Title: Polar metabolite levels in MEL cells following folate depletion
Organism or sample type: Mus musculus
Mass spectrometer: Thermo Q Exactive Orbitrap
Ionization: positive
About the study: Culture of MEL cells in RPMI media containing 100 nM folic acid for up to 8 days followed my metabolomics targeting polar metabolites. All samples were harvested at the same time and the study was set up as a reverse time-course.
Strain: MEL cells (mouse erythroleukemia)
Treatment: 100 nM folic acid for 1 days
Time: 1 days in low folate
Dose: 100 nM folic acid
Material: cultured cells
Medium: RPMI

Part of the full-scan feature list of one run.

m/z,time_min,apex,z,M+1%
170.118,7.94,6.5e4,-,-
308.185,7.94,6.4e4,-,-
146.117,7.94,5.7e4,-,-
747.609,7.94,5.7e4,-,-
405.570,7.98,2.2e5,2,28
404.130,7.98,1.8e5,-,-
257.026,7.98,1.2e5,-,-
218.113,7.98,9.9e4,-,-
254.123,7.98,8.6e4,-,-
128.953,7.98,8.3e4,-,-
359.204,7.98,5.9e4,-,-
371.113,8.00,9.5e4,-,-
253.129,8.00,7.2e4,-,-
170.129,8.02,7.6e5,1,11
217.191,8.02,1.0e5,-,-
222.043,8.02,5.9e4,-,-
403.182,8.02,5.9e4,-,-
266.069,8.02,5.5e4,-,-
366.132,8.04,5.3e5,1,14
401.114,8.04,1.8e5,1,14
252.108,8.06,6.9e4,-,-
284.135,8.06,6.5e4,-,-
236.014,8.06,5.5e4,-,-
385.129,8.08,5.4e5,1,18
316.113,8.08,6.9e4,-,-
213.123,8.10,7.4e5,-,-
89.035,8.10,1.8e5,-,-
264.108,8.10,9.1e4,-,-
274.187,8.10,8.5e4,-,-
199.623,8.10,5.3e4,-,-
198.089,8.13,5.2e5,-,-
362.086,8.13,1.6e5,-,-
139.018,8.13,1.2e5,-,-
147.022,8.17,2.1e5,-,-
249.108,8.17,1.5e5,-,-
230.006,8.17,1.5e5,-,-
190.064,8.17,1.1e5,-,-
214.127,8.17,8.6e4,-,-
203.223,8.17,5.9e4,-,-
131.162,8.17,5.8e4,-,-
194.118,8.21,4.2e5,-,-
417.040,8.21,1.1e5,-,-
950.596,8.21,9.7e4,-,-
286.212,8.21,5.5e4,-,-
318.129,8.23,1.9e5,-,-
123.040,8.25,3.9e5,-,-
236.150,8.25,1.6e5,-,-
245.042,8.25,1.4e5,-,-
324.216,8.25,1.2e5,1,31
355.234,8.25,9.9e4,-,-
277.199,8.25,9.4e4,-,-
188.035,8.25,8.3e4,-,-
164.067,8.25,7.1e4,-,-
125.038,8.25,6.9e4,-,-
156.987,8.25,6.8e4,-,-
218.077,8.25,6.3e4,-,-
254.175,8.25,6.1e4,-,-
159.168,8.25,5.6e4,-,-
172.067,8.29,5.5e5,-,-
436.342,8.29,2.1e5,-,-
950.710,8.29,1.6e5,-,-
306.144,8.29,1.3e5,-,-
247.129,8.29,1.1e5,-,-
195.088,8.29,7.5e4,-,-
306.153,8.29,7.3e4,-,-
218.987,8.29,7.1e4,-,-
951.268,8.29,6.9e4,-,-
248.016,8.29,5.9e4,-,-
216.098,8.29,5.8e4,-,-
322.124,8.29,5.8e4,-,-
133.134,8.29,5.6e4,-,-
309.137,8.29,5.5e4,-,-
288.119,8.31,5.3e5,-,-
290.123,8.31,5.3e4,-,-
950.822,8.33,2.0e5,-,-
950.933,8.33,2.0e5,-,-
951.154,8.33,1.3e5,-,-
410.103,8.33,1.2e5,-,-
951.044,8.33,1.2e5,-,-
332.125,8.33,7.8e4,-,-
231.145,8.33,5.4e4,-,-
279.118,8.36,4.8e5,1,11
380.112,8.36,3.0e5,1,15
227.102,8.36,1.0e5,-,-
330.263,8.36,9.7e4,-,-
243.108,8.36,9.1e4,-,-
464.373,8.36,7.8e4,-,-
224.113,8.36,7.8e4,-,-
279.046,8.36,7.2e4,-,-
358.201,8.36,7.1e4,-,-
289.122,8.36,7.0e4,-,-
140.071,8.36,6.6e4,-,-
203.103,8.40,4.6e5,1,10
158.154,8.40,3.3e5,-,-
123.055,8.40,2.3e5,-,-
431.384,8.40,2.3e5,-,-
230.027,8.40,2.2e5,-,-
402.094,8.40,1.9e5,-,-
168.077,8.40,1.6e5,-,-
406.132,8.40,1.3e5,1,12
428.275,8.40,1.2e5,-,-
250.050,8.40,1.1e5,-,-
252.144,8.40,1.0e5,-,-
384.149,8.40,8.4e4,-,-
373.013,8.40,8.4e4,-,-
167.061,8.40,8.1e4,-,-
148.025,8.40,6.7e4,-,-
340.268,8.40,6.6e4,-,-
245.113,8.40,6.4e4,-,-
288.253,8.40,6.1e4,-,-
246.001,8.40,5.8e4,-,-
174.076,8.40,5.8e4,-,-
129.102,8.40,5.4e4,-,-
285.013,8.42,2.2e5,-,-
425.170,8.42,1.2e5,-,-
273.054,8.42,1.1e5,-,-
347.016,8.42,5.5e4,-,-
173.021,8.44,5.9e5,-,-
213.016,8.44,5.8e5,-,-
574.094,8.44,5.5e5,1,15
666.132,8.44,3.0e5,1,29
106.086,8.44,3.0e5,-,-
291.021,8.44,2.7e5,1,11
98.984,8.44,1.9e5,-,-
230.042,8.44,1.9e5,-,-
351.031,8.44,1.6e5,-,-
164.995,8.44,1.2e5,-,-
289.248,8.44,9.9e4,-,-
221.113,8.44,8.1e4,-,-
515.090,8.44,8.1e4,-,-
178.123,8.44,7.4e4,-,-
537.073,8.44,7.3e4,-,-
374.155,8.44,6.5e4,-,-
358.233,8.44,5.9e4,-,-
332.279,8.44,5.9e4,-,-
325.035,8.46,7.6e4,-,-
260.160,8.48,2.5e5,-,-
90.055,8.48,1.2e5,-,-
343.161,8.48,1.1e5,-,-
258.073,8.48,5.4e4,-,-
345.188,8.52,2.1e5,1,13
218.042,8.52,1.3e5,-,-
141.006,8.52,9.5e4,-,-
140.995,8.52,9.3e4,-,-
316.284,8.52,6.2e4,-,-
419.213,8.52,5.5e4,-,-
133.133,8.52,5.4e4,-,-
295.113,8.54,5.6e4,-,-
327.129,8.56,7.2e5,1,16
284.197,8.56,6.5e5,1,15
163.054,8.56,4.7e5,-,-
174.087,8.56,4.2e5,-,-
194.085,8.56,3.5e5,-,-
136.062,8.56,3.2e5,-,-
257.153,8.56,2.9e5,-,-
339.264,8.56,2.6e5,-,-
364.135,8.56,2.3e5,-,-
246.073,8.56,2.0e5,-,-
348.140,8.56,2.0e5,1,6
222.998,8.56,1.8e5,-,-
267.072,8.56,1.4e5,-,-
372.238,8.56,1.4e5,-,-
147.168,8.56,1.4e5,-,-
362.119,8.56,1.3e5,-,-
286.117,8.56,1.3e5,-,-
129.139,8.56,1.2e5,-,-
252.118,8.56,1.1e5,-,-
352.117,8.56,1.1e5,-,-
330.129,8.56,1.1e5,-,-
429.208,8.56,1.1e5,-,-
185.056,8.56,8.9e4,-,-
244.118,8.56,7.9e4,-,-
375.187,8.56,6.8e4,-,-
276.051,8.56,6.6e4,-,-
336.326,8.56,6.5e4,-,-
177.087,8.56,6.4e4,-,-
395.159,8.58,2.2e5,-,-
289.048,8.58,9.4e4,-,-
214.032,8.60,6.8e5,-,-
260.171,8.60,5.2e5,-,-
350.101,8.60,3.8e5,1,12
375.198,8.60,2.4e5,1,23
405.197,8.60,2.4e5,1,18
248.016,8.60,2.4e5,-,-
147.076,8.60,2.1e5,-,-
139.050,8.60,1.8e5,-,-
137.046,8.60,1.7e5,-,-
286.076,8.60,1.6e5,-,-
190.071,8.60,1.5e5,-,-
285.083,8.60,1.5e5,-,-
236.113,8.60,1.3e5,-,-
235.092,8.60,1.2e5,-,-
213.094,8.60,9.6e4,-,-
264.119,8.60,9.0e4,-,-
203.223,8.60,8.6e4,-,-
341.081,8.60,8.4e4,-,-
220.064,8.60,8.1e4,-,-
340.248,8.60,7.0e4,-,-
270.119,8.60,6.9e4,-,-
256.139,8.60,6.9e4,-,-
172.097,8.60,5.7e4,-,-
283.190,8.60,5.6e4,-,-
280.103,8.60,5.6e4,-,-
474.255,8.60,5.5e4,-,-
401.214,8.61,3.8e5,-,-
258.044,8.61,3.4e5,-,-
265.103,8.61,1.1e5,-,-
257.048,8.61,9.8e4,-,-
359.092,8.61,9.8e4,-,-
312.986,8.61,7.1e4,-,-
191.066,8.63,5.3e5,-,-
313.983,8.63,2.4e5,1,17
144.029,8.63,2.4e5,-,-
322.106,8.63,2.3e5,1,5
173.056,8.63,2.2e5,-,-
233.027,8.63,2.1e5,-,-
215.016,8.63,2.1e5,-,-
207.061,8.63,2.0e5,-,-
718.021,8.63,1.7e5,-,-
219.061,8.63,1.5e5,-,-
115.957,8.63,1.5e5,-,-
248.113,8.63,1.5e5,-,-
256.102,8.63,1.3e5,-,-
221.077,8.63,1.2e5,-,-
241.059,8.63,1.1e5,-,-
313.050,8.63,8.9e4,-,-
162.040,8.63,8.0e4,-,-
170.958,8.63,7.7e4,-,-
296.024,8.63,7.6e4,-,-
236.006,8.63,7.4e4,-,-
275.135,8.63,6.6e4,-,-
277.179,8.63,5.9e4,-,-
192.087,8.63,5.8e4,-,-
218.047,8.63,5.5e4,-,-
346.124,8.65,1.3e5,1,33
332.045,8.65,1.2e5,-,-
156.029,8.67,7.4e5,-,-
314.034,8.67,2.9e5,-,-
156.984,8.67,1.2e5,-,-
157.013,8.67,1.2e5,-,-
118.050,8.67,1.2e5,-,-
189.051,8.67,8.0e4,-,-
362.101,8.67,7.7e4,-,-
402.218,8.67,7.7e4,-,-
234.108,8.67,6.9e4,-,-
227.132,8.67,6.5e4,-,-
331.049,8.67,6.1e4,-,-
330.102,8.69,5.2e5,1,15
360.140,8.69,4.3e5,1,22
228.071,8.71,7.4e5,-,-
337.160,8.71,3.0e5,-,-
230.113,8.71,2.4e5,-,-
231.097,8.71,1.9e5,-,-
474.104,8.71,1.7e5,-,-
215.066,8.71,1.6e5,-,-
226.055,8.71,1.5e5,-,-
219.097,8.71,1.1e5,-,-
168.961,8.71,1.0e5,-,-
398.109,8.71,1.0e5,-,-
194.055,8.71,8.7e4,-,-
309.094,8.71,7.7e4,-,-
733.994,8.71,7.5e4,-,-
236.057,8.71,7.4e4,-,-
392.011,8.71,6.8e4,-,-
313.038,8.71,6.7e4,-,-
314.084,8.71,6.3e4,-,-
196.007,8.71,6.3e4,-,-
410.073,8.71,5.9e4,-,-
349.117,8.73,7.5e5,1,16
147.029,8.75,2.9e5,-,-
380.048,8.75,1.8e5,-,-
269.976,8.75,1.3e5,-,-
329.106,8.75,1.2e5,-,-
214.099,8.75,1.2e5,-,-
386.146,8.75,1.1e5,-,-
191.103,8.75,8.1e4,-,-
158.081,8.75,8.0e4,-,-
310.310,8.75,7.5e4,-,-
414.177,8.75,6.7e4,-,-
445.054,8.75,6.0e4,-,-
416.225,8.75,6.0e4,-,-
458.236,8.75,5.5e4,-,-
373.208,8.75,5.4e4,-,-
277.066,8.75,5.4e4,-,-
301.074,8.77,4.0e5,-,-
341.008,8.77,6.7e4,-,-
193.054,8.79,5.3e5,-,-
162.076,8.79,4.5e5,-,-
332.146,8.79,2.8e5,-,-
551.062,8.79,1.7e5,-,-
609.055,8.79,1.6e5,-,-
397.044,8.79,1.4e5,-,-
723.051,8.79,1.4e5,-,-
343.005,8.79,1.3e5,-,-
307.026,8.79,1.1e5,-,-
452.044,8.79,7.9e4,-,-
341.044,8.79,7.6e4,-,-
272.097,8.79,6.7e4,-,-
289.041,8.80,2.9e5,-,-
292.102,8.82,4.6e5,-,-
122.027,8.82,4.4e5,-,-
395.047,8.82,4.0e5,-,-
107.065,8.82,3.9e5,-,-
607.058,8.82,3.2e5,-,-
79.229,8.82,3.2e5,-,-
79.451,8.82,2.7e5,-,-
97.028,8.82,2.1e5,-,-
447.050,8.82,1.8e5,-,-
355.171,8.82,1.7e5,-,-
79.673,8.82,1.7e5,-,-
78.785,8.82,1.5e5,-,-
517.041,8.82,1.1e5,-,-
339.047,8.82,1.1e5,-,-
316.055,8.84,4.4e5,-,-
450.047,8.84,3.4e5,-,-
74.060,8.86,7.1e5,-,-
721.054,8.86,6.9e5,-,-
86.096,8.86,5.2e5,-,-
422.050,8.86,5.1e5,-,-
164.091,8.86,4.9e5,-,-
518.038,8.86,3.5e5,1,26
344.041,8.86,3.5e5,-,-
330.139,8.86,3.3e5,-,-
658.066,8.86,2.9e5,-,-
383.116,8.86,2.7e5,-,-
466.057,8.86,2.4e5,-,-
79.450,8.86,2.3e5,-,-
414.064,8.88,3.5e5,-,-
402.093,8.88,1.0e5,-,-
549.136,8.90,5.9e5,-,-
457.125,8.90,4.3e5,-,-
389.056,8.90,4.0e5,-,-
166.063,8.90,3.8e5,-,-
297.069,8.90,3.7e5,-,-
457.139,8.90,3.6e5,-,-
468.141,8.90,2.3e5,-,-
524.136,8.90,2.3e5,-,-
152.983,8.90,2.2e5,-,-
261.175,8.92,5.9e5,-,-
412.117,8.92,1.5e5,-,-
397.646,8.94,7.3e5,2,61
522.202,8.94,6.2e5,-,-
256.206,8.94,5.3e5,-,-
385.153,8.94,5.2e5,-,-
469.197,8.94,4.5e5,-,-
401.639,8.94,4.1e5,-,-
318.077,8.94,3.6e5,-,-
194.084,8.94,3.5e5,-,-
298.064,8.94,2.9e5,-,-
475.149,8.94,2.0e5,-,-
344.073,8.95,6.0e5,-,-
277.084,8.97,6.9e5,-,-
627.172,8.97,6.0e5,-,-
258.251,8.97,5.1e5,-,-
258.144,8.97,4.4e5,-,-
396.157,8.97,4.0e5,-,-
386.168,8.97,3.7e5,-,-
388.080,8.97,3.1e5,-,-
384.065,8.97,3.0e5,-,-
491.179,8.99,1.1e5,-,-
258.060,9.01,4.4e5,-,-
760.583,9.01,2.3e5,-,-
132.071,9.05,7.0e5,-,-
123.040,9.05,4.5e5,-,-
258.071,9.05,4.4e5,-,-
245.233,9.05,2.5e5,-,-
194.077,9.05,1.9e5,-,-
258.246,9.05,1.9e5,-,-
364.702,9.05,1.8e5,-,-
420.331,9.05,1.6e5,-,-
343.076,9.05,1.6e5,-,-
494.101,9.05,1.5e5,-,-
399.187,9.05,1.0e5,-,-
405.209,9.07,5.2e5,1,36
158.165,9.09,5.7e5,-,-
343.152,9.09,4.4e5,-,-
149.023,9.09,4.3e5,-,-
89.107,9.09,4.2e5,-,-
225.072,9.09,3.7e5,-,-
83.060,9.09,3.2e5,-,-
167.154,9.09,3.2e5,-,-
230.096,9.09,3.0e5,-,-
210.196,9.09,2.8e5,-,-
143.154,9.09,2.8e5,-,-
128.107,9.09,2.6e5,-,-
141.139,9.09,2.1e5,-,-
304.114,9.09,2.1e5,-,-
398.110,9.09,2.0e5,-,-
320.114,9.09,2.0e5,-,-
203.223,9.09,2.0e5,-,-
200.164,9.09,1.7e5,-,-
464.151,9.09,1.3e5,-,-
162.076,9.09,1.3e5,-,-
409.182,9.09,1.2e5,-,-
400.254,9.09,9.7e4,-,-
423.731,9.09,9.4e4,-,-
484.114,9.09,7.1e4,-,-
482.405,9.09,7.0e4,-,-
309.129,9.10,1.6e5,-,-
339.344,9.10,1.3e5,-,-
